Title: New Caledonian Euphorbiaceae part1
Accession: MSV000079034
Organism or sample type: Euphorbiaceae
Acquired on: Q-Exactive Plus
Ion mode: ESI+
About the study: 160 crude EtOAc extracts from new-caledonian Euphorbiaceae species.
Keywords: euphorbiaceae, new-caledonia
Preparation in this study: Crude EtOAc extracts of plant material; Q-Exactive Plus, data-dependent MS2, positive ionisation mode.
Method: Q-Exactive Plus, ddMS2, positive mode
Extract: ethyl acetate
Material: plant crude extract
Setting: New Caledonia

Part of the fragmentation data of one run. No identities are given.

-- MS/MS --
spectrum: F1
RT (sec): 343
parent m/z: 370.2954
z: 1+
Peak m/z | int
60.045 | 13.2
74.061 | 89.1
81.070 | 8.7
86.061 | 5.4
95.086 | 9.3
107.086 | 6.8
116.071 | 100.0
135.117 | 7.0
161.133 | 5.5
292.263 | 6.6

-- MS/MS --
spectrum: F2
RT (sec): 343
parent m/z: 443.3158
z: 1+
Peak m/z | int
57.071 | 12.7
69.071 | 13.7
81.070 | 79.2
95.086 | 100.0
109.101 | 45.8
121.101 | 15.0
123.117 | 44.7
135.117 | 13.8
137.132 | 97.7
217.122 | 18.6

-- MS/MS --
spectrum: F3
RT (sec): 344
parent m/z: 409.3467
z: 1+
Peak m/z | int
81.070 | 66.0
95.086 | 100.0
107.086 | 57.9
109.101 | 73.9
121.101 | 71.4
133.101 | 56.3
135.117 | 51.8
187.148 | 49.3
189.164 | 57.8
203.179 | 64.5

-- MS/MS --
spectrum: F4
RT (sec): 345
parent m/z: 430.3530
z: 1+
Peak m/z | int
81.070 | 42.4
86.060 | 64.1
95.086 | 48.3
96.081 | 100.0
112.076 | 89.5
114.092 | 46.5
126.091 | 62.5
130.086 | 83.8
334.310 | 58.4
352.320 | 72.2

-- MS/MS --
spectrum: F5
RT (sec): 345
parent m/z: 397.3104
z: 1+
Peak m/z | int
81.070 | 14.6
95.086 | 22.4
109.101 | 16.2
119.085 | 15.5
121.101 | 19.0
133.101 | 16.9
135.117 | 19.5
147.117 | 48.5
161.132 | 100.0
191.179 | 22.1

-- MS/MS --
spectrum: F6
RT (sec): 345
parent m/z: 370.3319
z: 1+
Peak m/z | int
60.045 | 100.0
67.055 | 7.5
69.070 | 9.0
74.061 | 33.8
81.070 | 15.9
83.086 | 8.0
95.086 | 15.4
116.071 | 33.4
116.107 | 47.8
280.263 | 17.1

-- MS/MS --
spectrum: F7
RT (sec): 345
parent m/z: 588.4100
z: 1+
Peak m/z | int
329.125 | 0.5
334.246 | 0.6
447.332 | 5.4
457.090 | 0.8
472.114 | 0.9
474.340 | 1.1
487.139 | 1.1
560.415 | 14.4
561.417 | 1.2
588.410 | 100.0

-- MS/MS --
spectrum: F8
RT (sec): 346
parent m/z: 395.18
Peak m/z | int
81.070 | 3.7
95.086 | 4.1
98.097 | 100.0
107.086 | 3.1
109.101 | 3.4
121.101 | 3.7
159.117 | 3.6
182.154 | 15.7
311.117 | 54.5
312.120 | 3.2

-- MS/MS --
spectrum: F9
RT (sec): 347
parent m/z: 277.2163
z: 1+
Peak m/z | int
67.055 | 50.0
79.055 | 45.1
81.070 | 71.5
93.070 | 100.0
95.086 | 50.2
107.086 | 80.6
111.081 | 43.0
121.101 | 73.7
135.117 | 64.3
277.217 | 41.3

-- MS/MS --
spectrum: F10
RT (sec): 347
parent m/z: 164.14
Peak m/z | int
64.038 | 2.6
72.938 | 15.6
90.948 | 6.2
100.025 | 1.9
107.086 | 2.6
113.964 | 62.8
131.974 | 16.2
164.143 | 100.0

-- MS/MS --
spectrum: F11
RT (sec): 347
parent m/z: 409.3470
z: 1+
Peak m/z | int
95.086 | 68.8
107.086 | 51.3
109.101 | 39.5
121.101 | 49.2
149.132 | 61.2
163.148 | 37.7
175.148 | 37.6
177.164 | 77.4
203.179 | 100.0
205.159 | 55.1

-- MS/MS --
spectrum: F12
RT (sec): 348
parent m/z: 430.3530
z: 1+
Peak m/z | int
57.071 | 20.5
84.081 | 36.8
86.061 | 32.2
95.086 | 28.0
112.076 | 84.7
114.092 | 36.7
130.086 | 80.4
322.310 | 31.6
334.311 | 80.2
352.321 | 100.0

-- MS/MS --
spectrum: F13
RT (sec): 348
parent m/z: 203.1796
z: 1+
Peak m/z | int
81.070 | 16.3
95.086 | 36.7
105.070 | 40.7
107.086 | 19.6
109.101 | 29.6
119.086 | 33.6
133.101 | 100.0
147.117 | 59.9
161.133 | 26.9
203.179 | 79.7

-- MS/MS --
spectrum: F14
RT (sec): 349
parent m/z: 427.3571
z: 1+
Peak m/z | int
95.086 | 94.8
107.086 | 60.2
109.101 | 67.1
121.101 | 70.2
133.101 | 52.5
149.132 | 59.4
175.148 | 77.4
177.164 | 53.6
189.164 | 60.7
203.179 | 100.0

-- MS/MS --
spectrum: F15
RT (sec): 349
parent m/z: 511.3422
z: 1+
Peak m/z | int
63.927 | 41.6
95.086 | 36.0
109.101 | 24.3
121.101 | 25.7
133.101 | 22.9
145.101 | 26.7
185.133 | 100.0
187.148 | 54.4
405.314 | 45.2
511.345 | 39.4

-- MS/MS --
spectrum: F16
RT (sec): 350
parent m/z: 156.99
Peak m/z | int
74.938 | 31.3
92.948 | 10.1
97.008 | 3.8
106.992 | 9.2
115.964 | 100.0
125.003 | 11.9
133.975 | 20.3

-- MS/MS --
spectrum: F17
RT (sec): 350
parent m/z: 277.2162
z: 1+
Peak m/z | int
67.055 | 61.2
79.055 | 49.4
81.070 | 63.1
93.070 | 100.0
95.086 | 44.5
107.086 | 78.8
121.101 | 65.3
135.117 | 77.1
149.132 | 35.6
277.216 | 58.3

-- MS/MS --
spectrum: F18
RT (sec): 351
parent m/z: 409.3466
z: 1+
Peak m/z | int
95.086 | 75.3
107.086 | 47.7
109.101 | 41.0
121.101 | 47.7
149.132 | 54.3
163.148 | 36.6
175.148 | 34.8
177.164 | 64.7
203.179 | 100.0
205.159 | 58.4

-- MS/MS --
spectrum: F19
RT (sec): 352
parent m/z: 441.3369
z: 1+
Peak m/z | int
63.935 | 56.0
95.086 | 72.0
109.101 | 55.7
121.101 | 75.6
133.101 | 64.2
135.117 | 57.4
147.117 | 56.3
159.117 | 64.5
161.132 | 100.0
189.164 | 81.3

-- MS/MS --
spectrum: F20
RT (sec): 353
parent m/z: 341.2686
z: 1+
Peak m/z | int
55.055 | 45.5
57.071 | 25.4
67.055 | 24.6
69.070 | 100.0
81.070 | 56.9
83.086 | 67.1
95.086 | 58.3
97.102 | 58.5
109.101 | 34.1
133.102 | 26.1

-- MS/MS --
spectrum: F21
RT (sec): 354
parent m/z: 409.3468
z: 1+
Peak m/z | int
95.086 | 83.7
107.086 | 100.0
109.101 | 51.0
121.101 | 55.1
133.101 | 35.6
149.132 | 42.5
175.148 | 43.8
177.164 | 74.6
203.179 | 52.4
205.159 | 72.9

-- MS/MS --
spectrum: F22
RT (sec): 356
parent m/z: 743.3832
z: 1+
Peak m/z | int
64.062 | 21.8
153.055 | 13.8
389.106 | 8.5
539.319 | 98.6
540.321 | 11.8
743.382 | 100.0

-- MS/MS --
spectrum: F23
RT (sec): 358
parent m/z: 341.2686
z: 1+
Peak m/z | int
55.055 | 45.3
57.071 | 31.1
67.055 | 30.7
69.070 | 100.0
81.070 | 63.2
83.086 | 91.3
95.086 | 61.7
97.102 | 66.3
109.101 | 46.0
133.101 | 28.9

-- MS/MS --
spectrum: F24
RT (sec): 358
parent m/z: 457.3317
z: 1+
Peak m/z | int
81.070 | 34.8
95.086 | 55.4
107.086 | 44.2
109.101 | 35.0
121.101 | 39.3
135.117 | 35.9
149.132 | 36.2
175.148 | 41.1
187.148 | 100.0
201.164 | 35.2

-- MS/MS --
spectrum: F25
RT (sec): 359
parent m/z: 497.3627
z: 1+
Peak m/z | int
95.086 | 77.9
107.086 | 79.2
119.086 | 72.9
121.101 | 77.3
133.101 | 100.0
145.101 | 96.6
147.117 | 82.4
187.148 | 69.7
189.164 | 69.9
201.164 | 89.3

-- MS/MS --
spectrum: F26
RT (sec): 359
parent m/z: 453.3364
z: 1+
Peak m/z | int
95.086 | 98.6
107.086 | 72.5
109.101 | 71.0
121.101 | 75.5
133.101 | 71.8
147.117 | 61.0
161.132 | 61.7
175.148 | 64.8
187.148 | 100.0
201.163 | 95.5

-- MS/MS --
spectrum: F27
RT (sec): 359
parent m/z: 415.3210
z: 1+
Peak m/z | int
95.086 | 52.0
107.086 | 45.0
109.101 | 42.1
119.085 | 48.5
121.101 | 42.9
133.101 | 39.5
135.117 | 47.1
147.117 | 93.3
149.132 | 40.0
161.132 | 100.0

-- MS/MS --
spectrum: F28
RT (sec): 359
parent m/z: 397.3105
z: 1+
Peak m/z | int
81.070 | 21.9
95.086 | 40.3
107.086 | 22.0
109.101 | 25.1
121.101 | 36.4
133.101 | 28.6
135.117 | 25.5
137.132 | 24.3
147.117 | 70.2
161.132 | 100.0

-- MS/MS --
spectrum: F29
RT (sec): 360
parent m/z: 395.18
Peak m/z | int
57.071 | 3.4
81.070 | 4.3
95.086 | 3.9
98.097 | 100.0
107.086 | 3.2
133.101 | 3.3
182.154 | 15.9
311.117 | 56.2
312.120 | 5.5

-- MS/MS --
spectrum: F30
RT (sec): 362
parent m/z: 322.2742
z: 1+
Peak m/z | int
62.061 | 30.4
67.055 | 14.9
81.070 | 19.8
91.055 | 13.7
93.070 | 16.1
94.066 | 15.1
95.086 | 23.0
107.086 | 14.5
121.101 | 14.2
262.253 | 100.0

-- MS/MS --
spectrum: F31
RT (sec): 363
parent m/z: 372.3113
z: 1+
Peak m/z | int
60.045 | 75.9
74.061 | 92.2
98.060 | 8.4
116.071 | 100.0
116.107 | 29.3
264.269 | 10.8
282.279 | 26.1
283.262 | 48.8
294.279 | 8.5
300.290 | 8.4

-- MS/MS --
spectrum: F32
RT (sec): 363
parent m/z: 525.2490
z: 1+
Peak m/z | int
64.021 | 8.8
311.092 | 16.3
391.153 | 8.8
409.165 | 100.0
410.168 | 14.4
437.159 | 13.3
481.259 | 30.3
489.227 | 33.4
507.238 | 62.1
508.241 | 11.8

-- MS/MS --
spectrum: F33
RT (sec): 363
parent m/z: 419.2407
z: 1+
Peak m/z | int
81.070 | 3.2
95.086 | 4.6
109.101 | 4.0
137.060 | 15.2
235.977 | 5.3
317.172 | 100.0
318.176 | 10.4
335.182 | 5.2

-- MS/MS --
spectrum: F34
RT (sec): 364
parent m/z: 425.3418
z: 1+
Peak m/z | int
64.042 | 66.4
95.086 | 100.0
107.086 | 55.3
109.101 | 82.4
121.101 | 59.1
133.101 | 62.3
135.117 | 59.7
147.117 | 73.5
161.132 | 91.7
189.164 | 91.4

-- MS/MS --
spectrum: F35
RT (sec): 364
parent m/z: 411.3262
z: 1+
Peak m/z | int
95.086 | 71.8
109.101 | 56.8
121.101 | 46.8
133.101 | 51.6
135.117 | 45.9
145.101 | 46.0
147.117 | 77.3
159.117 | 50.0
161.132 | 56.0
187.148 | 100.0

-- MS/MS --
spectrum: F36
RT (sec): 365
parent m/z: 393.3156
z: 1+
Peak m/z | int
95.086 | 97.9
109.101 | 69.3
119.086 | 61.8
133.101 | 85.4
145.101 | 62.8
147.117 | 79.9
159.117 | 100.0
161.132 | 58.4
173.132 | 70.9
187.148 | 66.7

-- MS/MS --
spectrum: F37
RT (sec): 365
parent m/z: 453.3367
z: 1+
Peak m/z | int
95.086 | 64.6
107.086 | 85.6
109.101 | 57.9
119.086 | 62.9
121.101 | 100.0
133.101 | 80.2
175.148 | 69.5
201.164 | 74.9
213.164 | 57.4
215.179 | 85.9

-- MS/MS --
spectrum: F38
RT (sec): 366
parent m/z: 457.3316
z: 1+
Peak m/z | int
81.070 | 43.8
95.086 | 70.1
107.086 | 52.0
109.101 | 45.9
121.101 | 68.0
133.101 | 42.3
175.148 | 56.2
187.148 | 100.0
189.164 | 42.1
201.164 | 55.8

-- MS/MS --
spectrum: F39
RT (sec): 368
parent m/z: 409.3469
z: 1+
Peak m/z | int
81.070 | 70.9
95.086 | 100.0
107.086 | 68.1
109.102 | 79.7
121.101 | 90.0
123.117 | 75.3
135.117 | 82.0
149.132 | 59.0
165.127 | 86.0
189.164 | 58.7

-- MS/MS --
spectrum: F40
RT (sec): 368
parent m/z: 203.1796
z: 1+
Peak m/z | int
95.086 | 43.3
105.070 | 58.6
107.086 | 21.8
109.102 | 33.6
119.086 | 59.9
121.101 | 24.5
133.101 | 64.9
147.117 | 90.0
161.133 | 50.9
203.180 | 100.0

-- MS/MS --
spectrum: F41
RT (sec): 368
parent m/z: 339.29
Peak m/z | int
55.055 | 43.3
57.071 | 38.8
67.055 | 39.9
69.071 | 100.0
81.070 | 58.1
83.086 | 80.1
95.086 | 69.9
97.102 | 51.2
109.102 | 33.3
121.101 | 30.8

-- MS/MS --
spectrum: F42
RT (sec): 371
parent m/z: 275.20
Peak m/z | int
81.070 | 24.6
91.055 | 20.6
93.070 | 22.6
131.085 | 37.0
133.101 | 20.9
145.101 | 56.9
159.117 | 33.3
173.132 | 19.7
215.179 | 100.0
275.200 | 31.7

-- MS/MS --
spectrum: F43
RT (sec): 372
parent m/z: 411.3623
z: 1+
Peak m/z | int
81.070 | 20.3
95.086 | 32.2
107.086 | 19.8
109.101 | 25.1
119.086 | 22.7
121.101 | 25.5
133.101 | 31.5
135.117 | 24.5
147.117 | 25.1
189.164 | 100.0

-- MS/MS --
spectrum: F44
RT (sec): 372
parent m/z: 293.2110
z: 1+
Peak m/z | int
67.055 | 71.2
81.070 | 100.0
93.070 | 62.5
95.086 | 93.3
107.086 | 36.2
109.101 | 53.7
111.044 | 32.8
121.101 | 43.1
123.117 | 31.2
135.117 | 40.3

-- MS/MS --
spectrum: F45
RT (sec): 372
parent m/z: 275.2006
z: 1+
Peak m/z | int
67.055 | 26.3
81.070 | 37.1
91.055 | 29.4
93.070 | 45.8
131.086 | 44.4
145.101 | 63.8
159.117 | 35.6
215.179 | 100.0
216.183 | 39.2
275.201 | 27.6

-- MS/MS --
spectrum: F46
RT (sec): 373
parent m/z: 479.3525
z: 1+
Peak m/z | int
95.086 | 74.1
107.086 | 72.5
109.101 | 74.5
119.086 | 84.1
121.101 | 77.8
133.101 | 100.0
145.101 | 61.6
147.117 | 65.1
159.117 | 63.9
173.133 | 67.5

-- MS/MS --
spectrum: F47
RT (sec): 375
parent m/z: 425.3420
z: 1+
Peak m/z | int
81.070 | 57.6
95.086 | 100.0
107.086 | 65.3
109.102 | 72.2
121.101 | 78.1
133.101 | 56.2
135.117 | 61.2
147.117 | 57.0
161.133 | 56.7
187.148 | 50.0

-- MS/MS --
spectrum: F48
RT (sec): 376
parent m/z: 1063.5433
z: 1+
Peak m/z | int
95.086 | 3.5
139.039 | 38.5
151.039 | 8.3
153.054 | 100.0
154.058 | 3.1
163.039 | 4.7
183.065 | 7.6
195.065 | 5.9
315.086 | 15.2
333.097 | 22.2

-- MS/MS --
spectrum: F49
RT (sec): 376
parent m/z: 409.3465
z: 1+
Peak m/z | int
81.070 | 48.9
95.086 | 100.0
107.086 | 52.6
109.101 | 59.6
121.101 | 69.8
149.132 | 61.0
177.164 | 50.7
187.148 | 50.8
189.164 | 57.4
203.179 | 67.8

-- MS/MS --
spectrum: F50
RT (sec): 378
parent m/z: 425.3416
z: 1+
Peak m/z | int
67.055 | 42.6
81.070 | 82.8
95.086 | 100.0
97.029 | 47.2
107.086 | 43.3
109.101 | 69.0
121.101 | 42.2
133.101 | 37.1
135.117 | 41.2
189.164 | 56.4

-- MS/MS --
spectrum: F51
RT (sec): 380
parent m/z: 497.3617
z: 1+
Peak m/z | int
81.070 | 53.8
95.086 | 97.9
107.086 | 56.7
109.101 | 65.3
121.101 | 54.8
135.117 | 56.2
159.116 | 50.3
191.180 | 60.7
201.163 | 100.0
497.364 | 74.9

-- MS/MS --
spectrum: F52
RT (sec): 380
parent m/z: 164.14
Peak m/z | int
72.938 | 15.5
90.948 | 6.4
113.964 | 57.7
131.974 | 13.4
164.143 | 100.0

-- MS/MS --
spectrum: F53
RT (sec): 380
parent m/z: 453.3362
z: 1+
Peak m/z | int
95.086 | 89.6
107.086 | 100.0
109.101 | 64.2
119.086 | 74.1
121.101 | 88.1
133.101 | 61.6
145.101 | 64.1
187.148 | 65.6
189.164 | 81.7
201.164 | 86.5

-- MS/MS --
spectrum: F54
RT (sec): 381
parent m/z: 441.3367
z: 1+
Peak m/z | int
81.070 | 74.9
95.086 | 100.0
107.086 | 26.7
109.101 | 48.6
123.117 | 48.0
133.101 | 28.1
135.117 | 26.9
137.132 | 96.7
187.148 | 40.4
191.179 | 26.1

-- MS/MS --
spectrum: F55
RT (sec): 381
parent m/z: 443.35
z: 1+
Peak m/z | int
81.070 | 64.1
95.086 | 100.0
107.086 | 38.4
109.101 | 71.4
121.101 | 47.1
123.117 | 45.8
135.117 | 52.9
137.133 | 50.2
203.179 | 42.3
443.351 | 65.8

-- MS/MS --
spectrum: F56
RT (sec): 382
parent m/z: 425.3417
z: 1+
Peak m/z | int
81.070 | 63.9
95.086 | 100.0
107.086 | 45.2
109.101 | 60.8
119.085 | 57.8
121.101 | 59.9
133.101 | 43.9
175.148 | 48.3
187.148 | 43.6
189.164 | 64.4

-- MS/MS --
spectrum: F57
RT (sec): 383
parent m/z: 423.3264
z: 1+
Peak m/z | int
81.070 | 34.7
95.086 | 56.4
105.070 | 38.5
109.101 | 45.3
119.086 | 44.6
121.101 | 35.6
133.101 | 68.5
147.117 | 35.1
187.148 | 100.0
189.164 | 46.7

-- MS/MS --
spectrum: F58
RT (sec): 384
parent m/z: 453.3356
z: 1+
Peak m/z | int
95.086 | 71.0
109.101 | 57.1
121.101 | 72.2
147.117 | 53.0
175.148 | 100.0
177.164 | 54.7
187.148 | 71.1
189.164 | 56.3
201.164 | 56.2
453.338 | 98.8

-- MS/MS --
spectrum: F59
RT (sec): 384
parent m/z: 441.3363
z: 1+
Peak m/z | int
63.936 | 29.3
81.070 | 64.9
95.086 | 100.0
109.101 | 43.3
121.101 | 31.2
123.117 | 46.2
133.101 | 32.9
137.132 | 91.6
187.148 | 38.3
191.179 | 28.1

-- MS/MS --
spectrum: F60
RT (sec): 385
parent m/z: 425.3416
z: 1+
Peak m/z | int
81.070 | 72.5
95.086 | 100.0
107.086 | 55.7
109.101 | 70.8
121.101 | 58.8
133.101 | 62.4
135.117 | 61.0
147.117 | 43.4
161.132 | 44.6
189.164 | 42.5
